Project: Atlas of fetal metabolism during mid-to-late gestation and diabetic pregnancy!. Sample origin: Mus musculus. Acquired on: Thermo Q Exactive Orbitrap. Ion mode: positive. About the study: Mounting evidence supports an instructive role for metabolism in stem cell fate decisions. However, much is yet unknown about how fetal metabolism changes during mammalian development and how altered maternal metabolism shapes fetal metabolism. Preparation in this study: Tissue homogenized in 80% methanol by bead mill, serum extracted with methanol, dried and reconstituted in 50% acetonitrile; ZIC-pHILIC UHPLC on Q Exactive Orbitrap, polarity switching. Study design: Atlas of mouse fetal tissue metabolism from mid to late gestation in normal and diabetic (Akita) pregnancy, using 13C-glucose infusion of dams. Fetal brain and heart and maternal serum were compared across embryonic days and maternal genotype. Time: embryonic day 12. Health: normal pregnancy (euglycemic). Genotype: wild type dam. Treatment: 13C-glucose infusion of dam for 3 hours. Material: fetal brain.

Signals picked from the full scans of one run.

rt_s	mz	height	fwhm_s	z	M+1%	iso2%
514	158.0806	4.4e4	178	-	-	-
514	132.0652	4.2e4	98	-	-	-
514	262.0677	4.1e4	16	-	-	-
514	630.0685	4.0e4	22	-	-	-
514	348.0686	3.7e4	25	-	-	-
514	631.1328	3.3e4	16	-	-	-
514	106.0863	3.1e4	328	-	-	-
514	450.0167	2.4e4	22	-	-	-
514	101.0711	2.3e4	206	-	-	-
517	564.0957	2.1e5	16	-	-	-
517	235.0914	1.9e5	19	-	-	-
517	749.1044	1.0e5	16	1	32	-
517	375.0425	9.7e4	16	-	-	-
517	433.0515	5.5e4	19	-	-	-
517	212.1151	5.1e4	60	-	-	-
517	413.0270	5.0e4	13	-	-	-
517	382.1328	3.7e4	19	-	-	-
517	491.0306	3.6e4	25	-	-	-
517	639.1216	3.3e4	35	-	-	-
517	380.1898	3.2e4	178	-	-	-
517	432.0480	2.9e4	13	-	-	-
517	423.1810	2.7e4	121	-	-	-
517	484.1404	2.7e4	13	-	-	-
517	168.0684	2.7e4	223	-	-	-
517	245.0412	2.6e4	13	-	-	-
517	207.1235	1.9e4	115	-	-	-
517	506.0119	1.5e4	13	-	-	-
521	494.0791	2.7e5	16	-	-	-
521	569.0532	1.2e5	19	1	19	-
521	141.9816	1.0e5	13	-	-	-
521	142.0199	7.9e4	16	-	-	-
521	450.1254	7.6e4	22	-	-	-
521	241.0478	7.2e4	19	-	-	-
521	890.1236	4.6e4	16	-	-	-
521	516.0615	4.6e4	13	-	-	-
521	156.0237	4.6e4	16	-	-	-
521	422.2225	2.3e4	22	-	-	-
524	212.1291	1.6e5	44	-	-	-
524	262.1021	1.3e5	25	1	15	-
524	635.0974	1.3e5	13	-	-	-
524	143.0230	4.8e4	22	-	-	-
524	710.0719	4.7e4	19	-	-	-
524	156.0827	3.8e4	13	-	-	-
524	431.0891	2.6e4	16	-	-	-
524	385.0572	2.3e4	13	-	-	-
524	262.0254	2.1e4	13	-	-	-
524	205.0216	2.0e4	13	-	-	-
524	245.0887	1.9e4	19	-	-	-
524	156.0898	1.8e4	22	-	-	-
524	217.0812	1.6e4	109	-	-	-
524	912.1595	1.6e4	13	-	-	-
527	565.0812	2.4e5	13	-	-	-
527	220.0027	1.4e5	25	-	-	-
527	446.0447	1.2e5	16	-	-	-
527	142.0704	1.1e5	16	-	-	-
527	141.9799	9.7e4	19	-	-	-
527	142.0205	8.9e4	22	-	-	-
527	250.0496	8.9e4	19	-	-	-
527	343.0107	7.4e4	19	-	-	-
527	466.0188	7.1e4	13	-	-	-
527	157.0734	6.6e4	31	-	-	-
527	221.0760	6.4e4	25	-	-	-
527	319.1597	6.0e4	16	-	-	-
527	494.1308	4.0e4	16	-	-	-
527	382.1988	3.3e4	25	-	-	-
527	304.1600	2.7e4	25	-	-	-
527	309.1643	2.5e4	13	-	-	-
527	161.1278	1.7e4	13	-	-	-
527	312.1302	1.6e4	16	-	-	-
527	209.0585	1.2e4	19	-	-	-
527	118.0722	1.0e4	51	-	-	-
530	234.0761	2.8e5	57	-	-	-
530	276.1542	2.4e5	16	1	13	-
530	305.0260	2.1e5	19	-	-	-
530	268.1015	1.8e5	25	1	11	-
530	142.0068	7.6e4	22	-	-	-
530	223.0738	5.2e4	22	-	-	-
530	349.0530	5.1e4	19	-	-	-
530	232.1395	4.5e4	13	-	-	-
530	264.0385	4.2e4	25	-	-	-
530	327.0069	3.9e4	73	-	-	-
530	156.0842	3.2e4	22	-	-	-
530	116.1069	2.9e4	32	-	-	-
530	179.9816	2.9e4	22	-	-	-
530	262.1380	2.5e4	16	-	-	-
530	185.9895	2.3e4	19	-	-	-
530	263.1225	2.2e4	16	-	-	-
530	519.1770	1.7e4	19	-	-	-
530	236.0724	1.5e4	48	-	-	-
533	156.0546	4.9e4	41	-	-	-
533	156.0259	3.5e4	25	-	-	-
533	156.0705	3.5e4	16	-	-	-
533	136.0964	2.9e4	22	-	-	-
533	259.0915	2.6e4	13	-	-	-
533	243.1364	1.7e4	45	-	-	-
533	228.0607	1.3e4	19	-	-	-
533	170.1282	1.2e4	93	-	-	-
536	335.0721	1.2e5	19	-	-	-
536	205.0342	5.0e4	32	-	-	-
536	422.9766	4.1e4	13	-	-	-
